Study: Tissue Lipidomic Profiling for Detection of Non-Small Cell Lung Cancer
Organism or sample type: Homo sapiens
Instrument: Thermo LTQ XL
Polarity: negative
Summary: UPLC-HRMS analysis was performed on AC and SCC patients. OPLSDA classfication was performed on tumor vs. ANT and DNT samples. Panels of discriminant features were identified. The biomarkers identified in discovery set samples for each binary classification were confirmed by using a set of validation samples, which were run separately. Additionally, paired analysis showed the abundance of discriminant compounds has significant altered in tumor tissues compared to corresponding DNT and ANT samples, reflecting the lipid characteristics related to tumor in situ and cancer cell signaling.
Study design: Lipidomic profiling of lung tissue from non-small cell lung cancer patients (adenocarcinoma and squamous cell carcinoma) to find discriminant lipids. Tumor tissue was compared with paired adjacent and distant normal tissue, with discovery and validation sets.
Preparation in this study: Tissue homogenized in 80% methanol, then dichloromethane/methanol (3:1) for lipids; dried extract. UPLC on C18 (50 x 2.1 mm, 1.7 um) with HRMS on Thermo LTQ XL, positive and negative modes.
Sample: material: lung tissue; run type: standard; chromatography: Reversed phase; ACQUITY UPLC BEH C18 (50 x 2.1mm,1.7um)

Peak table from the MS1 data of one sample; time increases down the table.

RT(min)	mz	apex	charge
17.40	139.9974	1.4e4	-
17.40	459.8834	1.2e4	-
17.40	222.8772	1.1e4	-
17.40	167.0343	1.0e4	-
17.42	221.0810	1.9e4	-
17.42	430.9250	1.4e4	-
17.42	217.0256	1.4e4	-
17.42	244.9847	1.3e4	-
17.42	124.0388	1.3e4	-
17.42	505.0571	1.2e4	-
17.42	428.9612	9.7e3	-
17.44	229.9198	1.5e4	-
17.44	195.8096	1.3e4	-
17.44	215.0914	1.2e4	-
17.46	158.8917	2.0e4	-
17.46	265.9500	1.8e4	-
17.46	205.8386	1.7e4	-
17.46	311.1681	1.2e4	-
17.46	514.8928	1.1e4	-
17.48	114.0181	1.3e4	-
17.48	243.1231	1.1e4	-
17.50	163.0248	1.7e4	-
17.50	141.0904	1.3e4	-
17.50	435.8930	1.3e4	-
17.50	527.8705	1.2e4	-
17.50	325.1837	1.1e4	-
17.50	239.0273	1.1e4	-
17.50	271.1910	1.0e4	-
17.52	407.0435	1.9e4	-
17.52	210.0762	1.4e4	-
17.52	178.0496	1.3e4	-
17.52	231.9830	1.2e4	-
17.52	487.3210	1.2e4	-
17.54	198.9654	1.3e4	-
17.56	320.9825	2.0e4	-
17.56	231.9990	1.8e4	-
17.56	195.1014	1.6e4	-
17.56	121.9424	1.3e4	-
17.56	256.1911	1.3e4	-
17.56	240.0155	1.3e4	-
17.56	215.8674	1.1e4	-
17.56	225.1486	1.0e4	-
17.58	227.0762	1.8e4	-
17.58	239.9484	1.6e4	-
17.58	382.2828	1.2e4	-
17.58	227.0918	1.2e4	-
17.58	188.8864	1.2e4	-
17.60	195.0653	1.5e4	-
17.62	400.9082	1.5e4	-
17.62	213.0759	1.3e4	-
17.62	724.8713	1.3e4	-
17.62	123.9004	1.3e4	-
17.62	274.9596	1.3e4	-
17.62	230.9550	1.1e4	-
17.62	234.9286	9.8e3	-
17.64	267.1960	1.8e4	-
17.64	223.0966	1.5e4	-
17.64	243.1958	1.4e4	-
17.64	145.0141	1.3e4	-
17.66	570.8360	1.6e4	-
17.66	132.0552	1.4e4	-
17.66	223.0360	9.2e3	-
17.68	156.0652	1.6e4	-
17.68	126.0293	1.6e4	-
17.68	406.1840	1.5e4	-
17.68	167.0335	1.5e4	-
17.68	182.0448	1.4e4	-
17.68	156.0552	1.2e4	-
17.68	138.0545	1.2e4	-
17.70	112.9798	2.1e4	-
17.70	468.8951	1.4e4	-
17.72	229.9149	1.6e4	-
17.72	124.0388	1.4e4	-
17.72	178.0132	1.3e4	-
17.74	201.0758	1.6e4	-
17.74	421.0954	1.4e4	-
17.74	326.2202	1.3e4	-
17.74	929.4719	1.2e4	-
17.76	167.0085	1.7e4	-
17.76	213.9883	1.5e4	-
17.76	111.0435	1.1e4	-
17.78	200.0561	1.9e4	-
17.78	193.0144	1.4e4	-
17.78	104.9522	1.1e4	-
17.80	146.9816	1.1e4	-
17.82	191.0337	1.4e4	-
17.82	490.8226	9.7e3	-
17.84	252.0156	1.0e4	-
17.86	407.0437	1.2e4	-
17.86	379.0487	1.2e4	-
17.88	354.8483	1.1e4	-
17.88	388.1175	1.1e4	-
17.90	219.8906	1.3e4	-
17.90	184.8885	9.0e3	-
17.92	183.0034	1.5e4	-
17.92	173.0450	1.4e4	-
17.94	194.0810	1.3e4	-
